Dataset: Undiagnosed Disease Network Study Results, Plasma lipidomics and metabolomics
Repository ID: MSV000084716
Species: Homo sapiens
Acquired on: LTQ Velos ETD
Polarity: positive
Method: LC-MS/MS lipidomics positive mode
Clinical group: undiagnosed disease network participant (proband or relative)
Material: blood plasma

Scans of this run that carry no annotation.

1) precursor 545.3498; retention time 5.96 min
+++ over 50%:
526.282 527.285
++ 10 to 50%:
184.025 185.076 210.919 488.285
+ up to 10%:
124.993 167.849 186.069 227.983 278.271 425.187 426.232 483.083 485.171 487.252 501.496 524.248 527.931 536.817

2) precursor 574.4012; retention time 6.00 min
+++ over 50%:
431.216 487.302 556.402 557.301
++ 10 to 50%:
151.150 199.186 248.131 283.139 291.257 335.191 387.240 400.422 405.405 435.322 444.387 448.318 459.508 476.453 486.673 488.248 515.116 516.318 538.350 555.355 565.373
+ up to 10%:
371.104 467.940 517.280

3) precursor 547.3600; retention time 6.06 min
+++ over 50%:
133.086 184.074 284.871 306.851
++ 10 to 50%:
168.032 265.265 277.805 334.227 358.907 378.389 386.810 439.007 484.671 543.002

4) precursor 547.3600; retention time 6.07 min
+++ over 50%:
529.323 530.259
++ 10 to 50%:
448.977 487.148 488.201 538.414
+ up to 10%:
212.967 320.294 364.192 370.989 397.122 401.028 403.252 405.224 433.147 453.134 461.964 475.294 486.150 489.141 501.301 503.252 504.177 506.057 511.189 523.753 528.367 547.368

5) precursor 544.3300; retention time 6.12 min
+++ over 50%:
526.290
++ 10 to 50%:
184.022 483.122 525.670
+ up to 10%:
185.115 186.041 484.319 485.072 527.298

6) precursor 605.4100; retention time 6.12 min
+++ over 50%:
278.853 296.864
++ 10 to 50%:
306.852 314.874 371.165 485.101 507.080
+ up to 10%:
95.085 109.100 137.183 154.957 164.930 176.048 192.039 265.256 420.804 466.098 481.845 587.052 594.978

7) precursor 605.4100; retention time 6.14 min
+++ over 50%:
547.316
++ 10 to 50%:
546.278 587.297 588.257
+ up to 10%:
278.961 306.892 507.191 521.034 525.181 545.045

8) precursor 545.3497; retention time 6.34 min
+++ over 50%:
184.073
++ 10 to 50%:
185.077
+ up to 10%:
104.107 211.003 485.106

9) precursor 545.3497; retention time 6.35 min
+++ over 50%:
183.971 485.073 527.308
++ 10 to 50%:
184.972 528.302
+ up to 10%:
132.079 173.933 211.064 357.136 371.207 447.193 460.138 461.013 486.184 487.234 488.216 491.384 509.359 526.472

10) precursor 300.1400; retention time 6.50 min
+++ over 50%:
283.296
++ 10 to 50%:
168.055 169.062 176.222 195.921 197.102 215.189 282.249 284.126
+ up to 10%:
97.071 129.087 137.964 139.148 148.086 152.063 223.233 229.250 258.205 267.272

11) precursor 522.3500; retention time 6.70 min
+++ over 50%:
184.074
++ 10 to 50%:
185.077 186.078 458.408 486.402
+ up to 10%:
104.107 457.403 468.393 485.401 503.415 504.413

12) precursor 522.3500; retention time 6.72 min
+++ over 50%:
184.021 504.327
++ 10 to 50%:
185.038 186.013 485.377 486.389 503.389
+ up to 10%:
457.396 458.405 467.340 468.466 502.327

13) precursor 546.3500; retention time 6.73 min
+++ over 50%:
184.074 546.346
++ 10 to 50%:
104.107 105.110 185.077 186.078 528.336

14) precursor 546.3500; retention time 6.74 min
+++ over 50%:
527.271 528.256
++ 10 to 50%:
183.974 529.270
+ up to 10%:
184.968

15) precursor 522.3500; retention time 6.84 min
+++ over 50%:
184.074
++ 10 to 50%:
104.107 105.110 185.077 186.078 504.336 522.346

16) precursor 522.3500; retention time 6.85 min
+++ over 50%:
504.319
++ 10 to 50%:
184.005 185.023 503.330
+ up to 10%:
186.108 502.341

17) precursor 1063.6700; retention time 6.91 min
+++ over 50%:
104.107 184.074
++ 10 to 50%:
483.248 484.252 485.255 520.341 543.325 544.339
+ up to 10%:
105.110 146.982 502.329 526.330 542.323

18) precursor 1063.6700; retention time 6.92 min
+++ over 50%:
520.318 543.253 544.239
++ 10 to 50%:
502.253 526.244 542.247 623.305 647.337
+ up to 10%:
483.237 484.181 485.180 534.317 558.334 625.351

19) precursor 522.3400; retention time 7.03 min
+++ over 50%:
504.295
++ 10 to 50%:
184.020 461.161 503.348
+ up to 10%:
185.003 186.015 502.324

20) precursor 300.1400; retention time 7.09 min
+++ over 50%:
300.145
++ 10 to 50%:
299.351
+ up to 10%:
300.090 300.265 300.285 300.356

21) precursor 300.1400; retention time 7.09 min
+++ over 50%:
283.096
++ 10 to 50%:
177.074 224.076 239.128 239.929 263.924 282.176
+ up to 10%:
121.037 124.036 172.041 190.168 222.132 237.190 256.183

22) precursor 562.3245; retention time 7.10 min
+++ over 50%:
147.047
++ 10 to 50%:
145.068 189.094 191.074 221.085
+ up to 10%:
103.021 117.073 133.086 161.099 233.121 235.100 239.095 281.173

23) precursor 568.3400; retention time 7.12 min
+++ over 50%:
146.982 509.264
++ 10 to 50%:
104.107 184.074 363.290 385.272 568.335
+ up to 10%:
267.163 285.175 550.330

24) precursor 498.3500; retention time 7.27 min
+++ over 50%:
184.074
++ 10 to 50%:
185.077 186.078
+ up to 10%:
104.107

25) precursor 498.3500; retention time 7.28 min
+++ over 50%:
183.992 480.241
++ 10 to 50%:
184.984 185.967 479.281
+ up to 10%:
478.304

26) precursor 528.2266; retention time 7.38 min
+++ over 50%:
96.081
++ 10 to 50%:
528.228
+ up to 10%:
469.272

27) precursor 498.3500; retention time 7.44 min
+++ over 50%:
184.074
++ 10 to 50%:
104.107 185.077 186.078 498.346
+ up to 10%:
105.110 167.980 480.335

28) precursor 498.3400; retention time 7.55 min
+++ over 50%:
184.074
++ 10 to 50%:
104.107 105.110 185.077 186.078 480.335 498.346

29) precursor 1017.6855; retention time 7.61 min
+++ over 50%:
184.073
++ 10 to 50%:
104.107 496.340
+ up to 10%:
478.329 522.356

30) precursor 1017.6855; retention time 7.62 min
+++ over 50%:
496.299 522.321
++ 10 to 50%:
478.349 504.298 625.395
+ up to 10%:
510.334 521.492 536.424 679.355
